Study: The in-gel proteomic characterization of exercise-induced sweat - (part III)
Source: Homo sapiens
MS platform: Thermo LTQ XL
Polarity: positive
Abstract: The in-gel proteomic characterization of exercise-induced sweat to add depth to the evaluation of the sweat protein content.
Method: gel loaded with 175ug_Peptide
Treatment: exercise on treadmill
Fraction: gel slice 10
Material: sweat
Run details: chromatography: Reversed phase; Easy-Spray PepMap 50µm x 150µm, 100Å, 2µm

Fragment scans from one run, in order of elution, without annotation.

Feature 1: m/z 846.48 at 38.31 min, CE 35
strong (>30%): 343.24 570.16 587.35 617.43 723.96 731.90 809.89 827.95 829.07
medium (5-30%): 456.20 474.12 552.15 559.12 569.13 683.36 700.41 710.10 732.81 751.61 752.67 782.99 786.47 799.90 802.02 803.05 817.69 825.81 826.86

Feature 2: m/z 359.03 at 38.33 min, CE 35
strong (>30%): 340.51 341.12
medium (5-30%): 147.13 212.15 245.18 314.36 315.10 318.03 323.09 327.08 331.01 338.93 342.07 359.02
weak (<5%): 130.16 243.11 246.19 258.66 269.03 270.15 271.13 279.10 287.03 297.10 301.17 313.16 316.99 330.17

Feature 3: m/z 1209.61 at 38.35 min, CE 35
strong (>30%): 1165.49 1191.60 1192.74
medium (5-30%): 1096.58 1108.62 1162.75 1173.59 1174.65 1181.62 1186.97 1187.77 1190.75
weak (<5%): 701.29 779.55 858.63 906.43 907.37 1054.77 1078.53 1086.72 1094.36 1120.96 1148.66 1155.25 1156.71 1167.55 1185.11

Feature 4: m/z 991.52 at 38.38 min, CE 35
strong (>30%): 878.65 973.07 973.70 974.66
medium (5-30%): 526.75 568.09 664.30 777.43 848.43 855.03 860.47 861.38 876.09 876.86 877.98 892.06 925.92 927.74 928.94 945.15 946.47 955.55 956.56 963.49 966.67 969.07 970.78 972.47

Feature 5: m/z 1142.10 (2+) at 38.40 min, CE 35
strong (>30%): 910.26 1029.01 1123.48 1124.60 1818.79
medium (5-30%): 617.64 702.59 842.45 846.66 855.84 881.85 890.45 952.28 998.67 1003.60 1005.76 1043.12 1060.84 1063.41 1097.69 1105.74 1175.77 1346.67 1437.90 1607.88 1648.62 1721.76 1910.90

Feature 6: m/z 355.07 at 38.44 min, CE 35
strong (>30%): 266.90 337.03
medium (5-30%): 285.06 291.00 311.08 336.33 354.83
weak (<5%): 308.96 327.07 338.07 339.03

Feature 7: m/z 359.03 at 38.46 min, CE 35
strong (>30%): 340.98
medium (5-30%): 212.13 245.11 314.92 318.03 323.03 331.13 338.96 340.33 342.02 359.09
weak (<5%): 147.07 264.97 270.04 271.06 279.10 303.02 313.04

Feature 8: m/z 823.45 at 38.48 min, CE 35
strong (>30%): 787.50 795.47 804.76 805.58
medium (5-30%): 472.30 585.26 686.60 687.30 688.09 692.31 701.04 708.20 708.99 710.65 728.93 729.97 763.88 776.57 777.42 778.67 779.51 786.53 788.62 792.28 802.81 804.04 806.71 807.99

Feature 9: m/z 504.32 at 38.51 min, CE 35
strong (>30%): 486.04 487.02
medium (5-30%): 217.13 245.08 260.15 358.18 373.36 383.12 409.99 410.93 416.10 431.57 444.15 445.17 457.97 460.05 461.07 462.38 463.03 467.93 469.05 476.32 484.29 485.31 494.86
weak (<5%): 282.13 367.24 442.14

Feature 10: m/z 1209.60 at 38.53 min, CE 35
strong (>30%): 1190.70 1191.65 1192.63
medium (5-30%): 1077.43 1108.70 1165.63 1173.42 1174.45 1181.61 1189.47
weak (<5%): 501.12 644.64 719.51 882.60 937.53 948.16 1073.36 1075.76 1076.55 1091.77 1094.65 1107.93 1130.52 1146.06 1147.72 1148.57 1159.75 1164.63

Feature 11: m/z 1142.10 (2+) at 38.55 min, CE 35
strong (>30%): 846.47 910.23 938.52 1124.78 1346.72 1437.58 1818.92 1819.91
medium (5-30%): 881.88 882.57 901.52 946.89 947.66 978.90 995.10 1003.88 1020.91 1028.96 1047.53 1079.49 1105.83 1109.43 1123.80 1420.83 1438.64 1666.75 1780.34 1820.95

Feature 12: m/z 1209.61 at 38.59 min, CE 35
strong (>30%): 1165.62 1190.57 1191.59 1192.62
medium (5-30%): 1148.66 1173.30 1174.50 1181.69 1187.39
weak (<5%): 742.45 812.30 997.82 998.61 1020.71 1072.66 1087.19 1090.72 1096.34 1103.07 1121.54 1131.48 1146.43 1147.83 1163.45 1164.41 1168.23

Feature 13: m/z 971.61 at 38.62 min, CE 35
strong (>30%): 482.27 496.32 595.31 613.31 694.34 708.40 726.40 834.76 839.81 848.83 878.22 896.28 905.29 952.81 953.66
medium (5-30%): 359.27 481.27 594.66 597.57 663.02 712.39 766.85 775.20 825.48 849.84 897.02 933.59 934.85

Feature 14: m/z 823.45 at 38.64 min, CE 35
strong (>30%): 795.56 804.64 805.58
medium (5-30%): 359.41 686.90 701.02 708.83 710.14 728.96 730.03 777.25 779.01 784.96 787.06 787.82 794.53 802.88 806.53
weak (<5%): 568.23 585.11 597.45 692.39 701.99 758.93 760.05 766.89 776.56 779.89

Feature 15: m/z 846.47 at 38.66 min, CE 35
strong (>30%): 617.38 731.76 809.87 827.87 829.55
medium (5-30%): 343.33 473.35 474.31 542.25 569.33 570.22 587.38 636.12 700.24 710.15 711.03 724.08 732.64 751.99 760.78 767.57 773.85 786.98 801.91 816.12 825.86 827.00 828.65

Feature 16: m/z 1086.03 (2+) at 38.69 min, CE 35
strong (>30%): 1067.47 1068.54 1069.44
medium (5-30%): 426.45 844.32 882.96 909.94 922.28 936.26 938.08 949.94 961.92 962.88 963.65 971.19 971.95 995.82 1032.53 1039.60 1040.44 1045.98 1046.60 1050.21 1055.74 1064.42 1065.22 1200.17 1505.99

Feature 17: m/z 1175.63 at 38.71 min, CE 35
strong (>30%): 768.12 785.42 898.44 1139.24 1156.61 1157.67 1158.73
medium (5-30%): 523.66 559.15 750.22 796.62 803.45 837.33 880.90 896.46 899.47 916.48 930.00 1038.80 1039.97 1074.68 1080.40 1114.05 1130.73 1131.56 1140.63 1144.81 1147.75

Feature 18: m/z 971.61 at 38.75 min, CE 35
strong (>30%): 595.24 613.38 708.32 726.46 834.82 848.61 856.94 896.51 905.13 951.07 952.90 953.76
medium (5-30%): 481.36 496.26 680.91 694.25 825.44 840.06 878.23 878.84 891.66 906.98 924.75 927.46 934.91 944.88 949.08 952.27

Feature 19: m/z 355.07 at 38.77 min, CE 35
strong (>30%): 267.00 337.04
medium (5-30%): 284.99 291.08 311.17 336.24 337.99 354.91
weak (<5%): 284.38 310.51 314.06 327.13 335.09

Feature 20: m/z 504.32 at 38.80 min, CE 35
strong (>30%): 486.07
medium (5-30%): 217.06 244.98 260.24 280.92 282.10 358.27 389.89 409.90 411.00 415.99 444.95 446.07 460.24 460.99 463.01 468.18 469.04 475.71 476.96 483.94 485.21 487.16
weak (<5%): 428.11 447.08 459.41 467.24 478.86

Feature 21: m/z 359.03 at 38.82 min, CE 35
strong (>30%): 341.03
medium (5-30%): 212.12 245.08 314.39 315.06 318.05 331.16 338.92 340.34 342.03 358.88
weak (<5%): 269.09 270.16 271.14 287.11 312.44 313.17 322.76 327.13 330.22

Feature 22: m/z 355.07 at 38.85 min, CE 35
strong (>30%): 266.96 336.99
medium (5-30%): 284.95 291.04 311.06 336.26
weak (<5%): 207.94 318.97 327.00 334.94 338.01 339.04 354.94

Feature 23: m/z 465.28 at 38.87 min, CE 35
strong (>30%): 437.27 447.12
medium (5-30%): 352.19 362.21 371.06 380.32 419.21 420.45 421.14 422.23 428.90 445.06 446.41 448.17
weak (<5%): 319.07 336.30 405.13 424.07

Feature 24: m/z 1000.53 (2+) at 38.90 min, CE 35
strong (>30%): 836.74 885.85 932.57 933.34 942.38 978.59 981.27 982.08 982.86
medium (5-30%): 828.25 877.82 886.93 906.01 914.60 921.82 937.50 940.62 951.47 955.63 956.55 958.47 963.84 964.72 969.86 979.86 983.63 1045.62 1201.99

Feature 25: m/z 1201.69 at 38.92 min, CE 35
strong (>30%): 940.57 1157.56 1183.68 1184.80
medium (5-30%): 612.64 698.33 758.56 759.64 826.52 836.87 922.71 973.38 1009.64 1027.57 1044.56 1045.52 1101.89 1130.53 1141.81 1153.73 1154.69 1156.25 1165.55 1166.71 1170.13 1171.84 1179.61 1182.33

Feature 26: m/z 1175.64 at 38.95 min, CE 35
strong (>30%): 1156.98 1157.80
medium (5-30%): 513.99 654.69 768.36 785.30 846.43 898.42 899.59 921.85 962.85 976.74 993.72 994.70 998.09 1029.29 1060.21 1061.22 1061.93 1073.64 1082.05 1113.62 1131.38 1139.44 1149.12 1152.82 1153.43 1158.64

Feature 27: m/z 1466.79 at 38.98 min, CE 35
strong (>30%): 1149.58 1317.70 1335.64
medium (5-30%): 579.32 804.57 921.46 987.60 1034.55 1131.60 1236.71 1300.74 1448.75
weak (<5%): 822.33 1108.55 1218.60 1239.58 1299.69

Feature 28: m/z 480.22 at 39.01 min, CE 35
strong (>30%): 253.07 352.21 452.21 462.15
medium (5-30%): 235.08 237.23 334.14 336.20 337.19 365.14 381.30 408.23 434.41 435.24 445.31
weak (<5%): 363.20 463.20

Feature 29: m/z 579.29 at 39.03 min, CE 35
strong (>30%): 480.19 551.32 561.23
medium (5-30%): 253.05 334.14 352.18 423.26 434.13 442.20 451.23 462.24 464.35 533.46 534.26 562.21
weak (<5%): 235.06 237.20 343.03 351.21 365.20 435.31 484.94 508.24 543.17 544.32

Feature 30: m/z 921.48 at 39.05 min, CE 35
strong (>30%): 579.26 694.28 793.35 804.46 893.55 903.02 903.63
medium (5-30%): 334.22 352.18 442.35 480.24 551.36 561.30 570.38 669.52 676.40 678.52 707.47 765.34 775.31 786.35 805.97 806.64 822.41 875.62 885.40 886.47 904.49
